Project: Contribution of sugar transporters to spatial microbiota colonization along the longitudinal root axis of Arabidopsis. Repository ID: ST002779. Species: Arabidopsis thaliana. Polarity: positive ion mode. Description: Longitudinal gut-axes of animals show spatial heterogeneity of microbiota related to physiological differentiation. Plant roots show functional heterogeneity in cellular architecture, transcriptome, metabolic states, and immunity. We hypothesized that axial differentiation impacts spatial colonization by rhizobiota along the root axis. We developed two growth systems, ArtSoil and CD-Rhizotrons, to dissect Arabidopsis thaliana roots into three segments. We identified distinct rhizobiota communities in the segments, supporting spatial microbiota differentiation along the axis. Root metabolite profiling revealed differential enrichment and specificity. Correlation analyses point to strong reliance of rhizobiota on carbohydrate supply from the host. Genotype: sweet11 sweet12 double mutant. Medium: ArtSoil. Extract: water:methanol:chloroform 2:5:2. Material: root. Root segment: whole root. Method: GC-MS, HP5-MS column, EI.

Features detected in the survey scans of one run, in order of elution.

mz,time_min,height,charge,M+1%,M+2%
98.0,10.91,5.4e3,-,-,-
200.0,10.91,2.6e3,-,-,-
70.0,10.91,4.3e3,-,-,-
113.1,10.92,2.6e3,-,-,-
71.1,10.92,9.5e3,-,-,-
99.0,10.92,4.4e3,-,-,-
85.1,10.92,7.3e3,-,-,-
105.0,10.92,2.2e3,-,-,-
263.1,10.93,1.8e4,1,29,-
171.0,10.93,1.8e4,1,15,18
131.0,10.93,1.6e4,-,-,-
306.1,10.93,1.3e4,-,-,-
319.1,10.93,1.2e4,1,26,15
221.1,10.93,1.1e4,-,-,-
143.0,10.93,1.0e4,1,15,24
72.1,10.93,9.6e3,-,-,-
134.0,10.93,8.2e3,-,-,-
305.1,10.93,7.0e3,-,-,-
203.0,10.93,5.3e3,-,-,-
135.0,10.93,5.1e3,-,-,-
116.0,10.93,4.7e3,-,-,-
204.0,10.93,3.5e3,-,-,-
205.0,10.93,3.1e3,1,25,-
115.0,10.93,3.1e3,-,-,-
222.0,10.93,3.1e3,-,-,-
151.0,10.93,2.5e3,-,-,-
61.0,10.93,2.4e3,-,-,-
163.0,10.93,2.3e3,-,-,-
155.1,10.93,2.1e3,-,-,-
132.0,10.93,3.0e3,-,-,-
260.1,10.93,2.4e3,1,27,-
84.0,10.95,2.5e3,-,-,-
129.0,10.96,4.8e3,-,-,-
209.0,10.96,2.3e3,-,-,-
243.0,10.96,3.4e3,-,-,-
97.1,10.99,5.1e3,-,-,-
123.1,10.99,2.9e3,1,16,-
99.1,11.00,4.0e3,-,-,-
86.0,11.02,3.2e3,-,-,-
200.1,11.02,2.9e3,-,-,-
